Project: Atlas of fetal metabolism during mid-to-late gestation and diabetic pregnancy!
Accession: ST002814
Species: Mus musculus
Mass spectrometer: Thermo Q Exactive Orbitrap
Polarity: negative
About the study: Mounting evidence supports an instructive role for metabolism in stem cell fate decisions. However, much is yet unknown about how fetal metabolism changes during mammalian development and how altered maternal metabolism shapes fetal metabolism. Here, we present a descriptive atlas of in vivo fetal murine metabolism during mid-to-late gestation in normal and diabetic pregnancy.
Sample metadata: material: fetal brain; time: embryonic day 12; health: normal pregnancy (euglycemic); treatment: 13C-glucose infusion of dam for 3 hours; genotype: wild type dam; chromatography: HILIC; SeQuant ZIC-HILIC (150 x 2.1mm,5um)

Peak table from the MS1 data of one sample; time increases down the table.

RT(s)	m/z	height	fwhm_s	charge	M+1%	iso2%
766	272.882	1.2e5	26	-	-	-
766	184.060	2.4e4	219	-	-	-
766	385.993	2.2e4	22	-	-	-
766	350.858	1.4e4	30	-	-	-
766	336.897	1.4e4	96	-	-	-
766	309.051	1.3e4	16	-	-	-
769	195.904	1.4e5	40	-	-	-
769	196.902	3.4e4	46	-	-	-
769	516.155	2.8e4	13	-	-	-
769	494.171	2.6e4	13	-	-	-
769	112.936	2.4e4	23	-	-	-
769	290.892	1.6e4	20	-	-	-
769	538.137	1.6e4	13	-	-	-
769	411.088	1.4e4	103	-	-	-
769	274.879	9.6e3	23	-	-	-
769	118.931	9.0e3	33	-	-	-
773	94.991	1.2e5	33	-	-	-
773	319.062	3.7e4	23	-	-	-
773	341.190	3.3e4	20	-	-	-
773	296.006	1.0e4	43	-	-	-
773	235.180	9.5e3	308	-	-	-
776	173.095	2.5e4	27	-	-	-
776	182.008	1.9e4	16	-	-	-
776	173.109	1.8e4	27	-	-	-
776	173.043	1.8e4	27	-	-	-
776	194.945	1.3e4	110	-	-	-
779	347.214	1.0e5	20	1	16	-
779	253.075	5.3e4	33	-	-	-
779	257.085	4.7e4	30	-	-	-
779	173.110	2.8e4	23	-	-	-
779	156.076	2.6e4	27	-	-	-
779	521.324	2.3e4	13	-	-	-
779	369.184	2.2e4	23	-	-	-
779	467.172	1.8e4	20	-	-	-
779	445.191	1.8e4	20	-	-	-
779	123.945	1.7e4	47	-	-	-
779	343.061	1.6e4	33	-	-	-
779	337.026	1.5e4	37	-	-	-
779	315.031	1.4e4	27	-	-	-
779	293.049	1.4e4	23	-	-	-
779	475.160	1.4e4	17	-	-	-
779	222.083	1.3e4	20	-	-	-
779	489.155	9.8e3	23	-	-	-
779	406.172	9.7e3	17	-	-	-
779	173.092	9.7e3	20	-	-	-
779	407.047	9.6e3	24	-	-	-
779	255.073	9.4e3	20	-	-	-
783	369.196	1.4e5	20	1	14	-
783	235.077	1.1e5	30	-	-	-
783	293.062	8.2e4	30	-	-	-
783	271.080	7.6e4	27	-	-	-
783	213.083	7.5e4	30	-	-	-
783	279.067	7.1e4	33	-	-	-
783	384.190	6.5e4	30	1	17	-
783	178.058	5.4e4	30	-	-	-
783	174.100	5.3e4	27	-	-	-
783	229.060	5.3e4	30	-	-	-
783	173.956	4.8e4	170	-	-	-
783	391.178	4.1e4	20	-	-	-
783	315.043	3.6e4	33	-	-	-
783	362.146	3.5e4	33	-	-	-
783	295.032	3.4e4	30	-	-	-
783	182.930	3.0e4	30	-	-	-
783	211.059	3.0e4	30	-	-	-
783	251.093	2.0e4	30	-	-	-
783	391.165	1.8e4	17	-	-	-
783	295.041	1.7e4	23	-	-	-
783	251.051	1.2e4	23	-	-	-
783	329.070	1.1e4	24	-	-	-
783	373.064	1.1e4	23	-	-	-
783	331.008	1.0e4	23	-	-	-
783	385.160	9.2e3	13	-	-	-
786	301.049	5.7e4	33	-	-	-
786	154.946	5.2e4	191	-	-	-
786	232.923	4.5e4	92	-	-	-
786	174.953	3.2e4	135	-	-	-
786	319.047	2.8e4	33	-	-	-
786	183.030	2.5e4	40	-	-	-
786	335.025	1.6e4	30	-	-	-
786	341.041	1.1e4	27	-	-	-
786	215.080	1.0e4	20	-	-	-
786	485.023	9.4e3	20	-	-	-
793	198.953	4.5e4	182	-	-	-
793	317.872	1.8e4	24	-	-	-
796	238.869	9.5e3	140	-	-	-
800	184.986	1.5e4	41	-	-	-
800	153.065	1.2e4	27	-	-	-
800	173.044	9.9e3	223	-	-	-
803	136.960	3.1e4	229	-	-	-
803	196.927	1.4e4	232	-	-	-
803	174.916	1.2e4	284	-	-	-
806	220.935	3.0e4	135	-	-	-
806	298.912	2.4e4	163	-	-	-
806	184.953	1.5e4	51	-	-	-
806	184.989	1.4e4	47	-	-	-
806	197.956	1.3e4	161	-	-	-
806	240.888	9.7e3	219	-	-	-
810	449.102	1.4e5	21	1	17	-
810	182.973	4.5e4	60	-	-	-
810	136.948	3.1e4	273	-	-	-
810	224.048	2.7e4	24	-	-	-
810	276.931	2.1e4	153	-	-	-
810	216.927	1.5e4	106	-	-	-
810	258.890	1.4e4	285	-	-	-
810	260.928	9.7e3	75	-	-	-
813	471.085	2.2e4	21	-	-	-
813	249.093	2.1e4	31	-	-	-
813	267.091	1.5e4	21	-	-	-
813	315.064	1.4e4	24	-	-	-
813	307.078	1.4e4	31	-	-	-
813	227.098	1.2e4	24	-	-	-
813	285.096	1.1e4	24	-	-	-
813	243.076	1.0e4	21	-	-	-
817	209.100	7.9e4	27	-	-	-
817	225.002	3.0e4	21	-	-	-
817	293.083	1.5e4	27	-	-	-
817	215.046	1.5e4	308	-	-	-
817	398.206	1.1e4	24	-	-	-
817	242.912	9.9e3	278	-	-	-
817	155.070	9.4e3	321	-	-	-
820	182.945	2.4e4	31	-	-	-
820	107.048	1.0e4	404	-	-	-
823	158.942	5.3e4	314	-	-	-
823	118.950	4.7e4	304	-	-	-
823	192.918	2.3e4	261	-	-	-
823	152.925	2.1e4	260	-	-	-
823	180.951	1.3e4	249	-	-	-
823	180.988	1.2e4	28	-	-	-
823	167.943	9.7e3	161	-	-	-
827	320.894	1.2e4	156	-	-	-
830	182.896	3.1e4	32	-	-	-
830	182.976	1.5e4	271	-	-	-
834	260.872	1.8e5	28	-	-	-
834	282.854	6.3e4	28	-	-	-
834	182.956	5.2e4	32	-	-	-
834	183.030	2.0e4	14	-	-	-
834	138.931	1.9e4	28	-	-	-
834	322.846	1.8e4	25	-	-	-
834	380.830	1.7e4	28	-	-	-
834	240.895	1.3e4	28	-	-	-
834	388.818	1.1e4	21	-	-	-
838	94.991	2.0e5	59	-	-	-
838	118.940	9.0e4	28	-	-	-
838	300.852	2.6e4	28	-	-	-
838	358.849	2.3e4	25	-	-	-
838	280.859	1.9e4	25	-	-	-
838	471.959	1.7e4	28	-	-	-
838	340.845	1.5e4	14	-	-	-
838	278.870	1.4e4	25	-	-	-
838	276.846	1.4e4	25	-	-	-
838	378.841	1.3e4	21	-	-	-
838	146.919	1.0e4	21	-	-	-
838	298.828	9.9e3	18	-	-	-
838	320.851	9.6e3	18	-	-	-
841	307.994	1.2e4	240	-	-	-
845	184.936	1.8e4	240	-	-	-
848	252.998	9.4e3	18	-	-	-
848	109.039	9.1e3	35	-	-	-
852	184.950	1.7e4	21	-	-	-
852	123.945	1.1e4	25	-	-	-
852	208.933	1.0e4	226	-	-	-
855	358.836	3.0e4	46	-	-	-
855	320.860	1.3e4	21	-	-	-
855	218.897	1.0e4	39	-	-	-
855	360.825	9.7e3	25	-	-	-
859	158.924	1.5e5	28	-	-	-
859	340.838	1.3e5	25	-	-	-
859	362.820	4.3e4	28	-	-	-
859	178.914	3.7e4	25	-	-	-
859	182.930	2.5e4	39	-	-	-
859	380.818	2.2e4	28	-	-	-
859	384.802	1.6e4	28	-	-	-
859	438.815	1.5e4	21	-	-	-
859	186.903	1.4e4	21	-	-	-
859	551.926	1.3e4	21	-	-	-
859	416.832	9.3e3	35	-	-	-
859	356.803	9.2e3	21	-	-	-
862	282.905	1.1e4	274	-	-	-
862	402.800	1.1e4	18	-	-	-
862	237.870	9.4e3	135	-	-	-
866	182.979	2.2e4	35	-	-	-
866	182.944	1.7e4	25	-	-	-
869	182.955	5.9e4	56	-	-	-
869	286.012	2.1e4	267	-	-	-
869	184.951	1.8e4	64	-	-	-
869	184.953	1.3e4	32	-	-	-
873	242.977	9.5e3	14	-	-	-
880	194.939	1.8e4	287	-	-	-
883	158.974	2.4e4	305	-	-	-
883	297.151	1.5e4	434	-	-	-
887	182.992	3.9e4	56	-	-	-
887	235.952	2.5e4	199	-	-	-
887	83.992	1.1e4	298	-	-	-
887	166.029	9.2e3	254	-	-	-
891	398.822	8.0e4	25	-	-	-
891	209.892	2.9e4	25	-	-	-
891	198.907	1.7e4	21	-	-	-
891	420.792	1.0e4	18	-	-	-
891	284.047	9.7e3	254	-	-	-
894	420.804	1.4e4	21	-	-	-
894	438.802	1.1e4	57	-	-	-
898	172.975	2.1e4	254	-	-	-
901	214.932	1.7e4	250	-	-	-
901	266.009	1.0e4	281	-	-	-
905	182.990	4.7e4	111	-	-	-
905	176.940	3.9e4	288	-	-	-
905	330.912	1.2e4	185	-	-	-
912	268.070	3.4e4	281	-	-	-
915	172.916	1.3e4	267	-	-	-
915	182.940	9.8e3	14	-	-	-
919	175.931	2.1e4	25	-	-	-
922	406.900	5.7e4	216	-	-	-
922	184.951	1.7e4	28	-	-	-
926	198.948	1.2e4	194	-	-	-
926	356.865	1.1e4	222	-	-	-
926	430.871	9.8e3	157	-	-	-
926	478.788	9.4e3	21	-	-	-
929	325.183	2.5e4	475	-	-	-
929	249.875	1.1e4	18	-	-	-
933	182.944	1.8e4	25	-	-	-
933	334.041	9.4e3	244	-	-	-
937	184.951	1.9e4	86	-	-	-
937	123.945	9.9e3	35	-	-	-
940	290.016	1.7e4	267	-	-	-
944	183.030	2.1e4	28	-	-	-
944	184.987	1.6e4	102	-	-	-
947	75.007	2.2e5	62	-	-	-
947	305.993	1.6e4	257	-	-	-
950	182.937	4.6e4	84	-	-	-
954	182.930	3.1e4	77	-	-	-
954	316.880	9.9e3	161	-	-	-
957	206.045	8.5e4	314	-	-	-
957	330.920	1.3e4	177	-	-	-
957	156.938	1.2e4	284	-	-	-
964	182.954	5.2e4	101	-	-	-
964	142.961	2.0e4	288	-	-	-
964	407.900	1.3e4	223	-	-	-
968	234.925	1.3e4	244	-	-	-
968	152.969	1.1e4	264	-	-	-
968	330.007	9.5e3	254	-	-	-
971	238.947	1.6e4	268	-	-	-
975	256.889	1.2e4	223	-	-	-
975	165.942	1.2e4	287	-	-	-
975	75.993	1.1e4	307	-	-	-
975	377.140	9.2e3	257	-	-	-
978	213.184	1.0e4	318	-	-	-
978	166.060	9.9e3	107	-	-	-
982	140.964	1.3e5	298	-	-	-
982	188.953	1.8e4	243	-	-	-
982	288.069	1.4e4	212	-	-	-
982	272.915	1.1e4	167	-	-	-
985	328.923	1.2e5	194	1	17	-
985	274.917	8.9e3	96	-	-	-
988	156.941	1.3e5	295	-	-	-
988	292.915	1.5e4	117	-	-	-
988	315.884	1.1e4	208	-	-	-
992	372.874	1.6e4	185	-	-	-
992	276.925	1.3e4	124	-	-	-
995	182.956	6.2e4	174	-	-	-
995	182.897	4.0e4	20	-	-	-
995	183.030	2.2e4	41	-	-	-
995	251.946	1.9e4	205	-	-	-
995	106.039	1.8e4	14	-	-	-
995	392.861	1.6e4	188	-	-	-
995	232.948	1.5e4	127	-	-	-
995	138.981	9.9e3	208	-	-	-
995	190.917	9.8e3	230	-	-	-
999	132.983	2.6e4	257	-	-	-
999	148.960	2.6e4	257	-	-	-
999	174.973	9.5e3	240	-	-	-
1002	280.904	2.4e4	215	-	-	-
1002	414.843	1.4e4	194	-	-	-
1002	255.917	1.3e4	208	-	-	-
1002	156.947	1.3e4	264	-	-	-
1002	447.994	9.9e3	184	-	-	-
1005	172.969	1.8e5	215	-	-	-
1005	76.990	1.4e4	318	-	-	-
1009	250.035	7.5e4	314	-	-	-
1009	154.958	4.6e4	205	-	-	-
1009	154.970	2.5e4	159	-	-	-
1009	238.890	1.7e4	51	-	-	-
1009	270.892	1.0e4	162	-	-	-
1012	250.946	1.9e5	208	-	-	-
1012	314.884	6.0e4	201	-	-	-
1012	152.982	2.6e4	180	-	-	-
1012	184.936	1.4e4	38	-	-	-
1012	312.909	1.2e4	171	-	-	-
1012	388.852	1.0e4	107	-	-	-
1012	125.059	9.2e3	298	-	-	-
1016	182.930	3.1e4	72	-	-	-
1016	168.959	2.6e4	190	-	-	-
1016	252.942	2.1e4	201	-	-	-
1016	212.949	1.9e4	198	-	-	-
1019	123.945	4.5e4	17	-	-	-
1019	354.877	4.1e4	201	1	21	-
1019	184.952	1.7e4	103	-	-	-
1019	234.931	1.4e4	250	-	-	-
1019	194.963	1.4e4	127	-	-	-
1019	118.007	1.3e4	208	-	-	-
1019	232.936	1.1e4	162	-	-	-
1023	254.918	1.2e5	212	-	-	-
1023	328.886	1.1e4	131	-	-	-
1026	216.914	1.2e4	281	-	-	-
1030	156.907	2.3e4	48	-	-	-
1030	141.965	1.8e4	278	-	-	-
1030	299.862	1.2e4	21	-	-	-
1030	173.968	1.0e4	205	-	-	-
1033	192.974	1.8e4	180	-	-	-
1036	182.898	1.8e4	28	-	-	-
1036	113.034	1.1e4	314	-	-	-
1040	336.866	2.1e4	212	-	-	-
1040	256.915	1.0e4	159	-	-	-
1043	194.951	1.1e5	204	-	-	-
1047	296.881	1.4e4	162	-	-	-
1050	180.956	1.1e5	285	1	15	-
1050	182.930	3.6e4	41	-	-	-
1050	376.858	3.0e4	152	-	-	-
1050	260.922	1.7e4	72	-	-	-
1050	320.889	1.2e4	145	-	-	-
1053	294.910	3.8e4	152	-	-	-
1053	189.957	2.0e4	278	-	-	-
1053	276.900	1.8e4	169	-	-	-
1053	238.890	1.0e4	27	-	-	-
1053	332.871	9.7e3	27	-	-	-
1057	272.017	2.9e4	291	-	-	-
1057	200.940	1.4e4	298	-	-	-
1057	316.043	1.3e4	281	-	-	-
1057	294.922	9.4e3	79	-	-	-
1057	344.851	9.3e3	52	-	-	-
1060	290.028	4.6e4	268	-	-	-
1060	248.926	2.0e4	51	-	-	-
1060	288.894	1.9e4	190	-	-	-
1060	176.934	1.7e4	348	-	-	-
1060	247.929	1.5e4	48	-	-	-
1060	346.875	1.1e4	190	-	-	-
1060	440.005	1.0e4	173	-	-	-
1063	206.936	1.7e4	271	-	-	-
1063	258.947	1.7e4	82	-	-	-
1063	185.027	1.2e4	72	-	-	-
1067	222.914	1.0e5	225	-	-	-
1067	306.896	2.5e4	69	-	-	-
1067	247.911	1.8e4	38	-	-	-
1067	460.840	1.4e4	58	-	-	-
1067	342.871	1.4e4	48	-	-	-
1067	355.999	1.2e4	65	-	-	-
1067	224.946	1.2e4	271	-	-	-
1067	253.079	9.4e3	103	-	-	-
1071	246.928	1.2e5	62	-	-	-
1071	312.010	6.5e4	62	-	-	-
1071	224.914	5.4e4	72	-	-	-
1071	377.981	5.1e4	38	-	-	-
1071	234.943	4.5e4	96	-	-	-
1071	262.907	3.8e4	58	-	-	-
1071	288.885	2.5e4	41	-	-	-
1071	316.892	2.0e4	44	-	-	-
1071	280.896	1.3e4	17	-	-	-
1071	298.939	1.2e4	48	-	-	-
1071	227.914	1.2e4	48	-	-	-
1071	295.921	1.2e4	31	-	-	-
1071	240.948	1.1e4	24	-	-	-
1071	234.956	1.0e4	65	-	-	-
1074	266.928	1.2e5	62	-	-	-
1074	328.877	7.1e4	41	-	-	-
1074	312.900	6.6e4	44	1	35	-
1074	394.848	5.6e4	27	-	-	-
1074	352.892	4.9e4	34	-	-	-
1074	264.907	3.9e4	41	-	-	-
1074	300.915	3.5e4	44	-	-	-
1074	378.871	2.9e4	31	-	-	-
1074	146.964	2.6e4	31	-	-	-
1074	417.973	2.6e4	31	-	-	-
1074	448.834	2.3e4	24	-	-	-
1074	182.978	1.9e4	48	-	-	-
1074	368.867	1.9e4	24	-	-	-
1074	286.921	1.9e4	38	-	-	-
1074	335.881	1.8e4	17	-	-	-
1074	406.879	1.3e4	17	-	-	-
1074	292.907	1.3e4	31	-	-	-
1074	333.878	1.2e4	17	-	-	-
1074	461.963	1.0e4	21	-	-	-
1078	303.901	8.0e4	17	2	24	-
1078	416.840	6.6e4	20	-	-	-
1078	250.919	6.4e4	20	-	-	-
1078	332.899	6.2e4	24	-	-	-
1078	311.890	5.3e4	17	-	-	-
1078	306.920	5.1e4	41	-	-	-
1078	418.864	4.9e4	24	-	-	-
1078	370.871	3.9e4	24	-	-	-
1078	434.840	3.5e4	27	-	-	-
1078	500.811	2.9e4	17	-	-	-
1078	239.928	2.8e4	17	-	-	-
1078	330.879	2.3e4	28	-	-	-
1078	318.887	2.2e4	14	-	-	-
1078	304.900	2.1e4	20	-	-	-
1078	483.944	2.0e4	21	-	-	-
1078	258.908	1.9e4	20	-	-	-
1078	589.908	1.8e4	14	-	-	-
1078	238.911	1.2e4	14	-	-	-
1081	409.865	9.5e4	20	-	-	-
1081	336.887	8.0e4	21	-	-	-
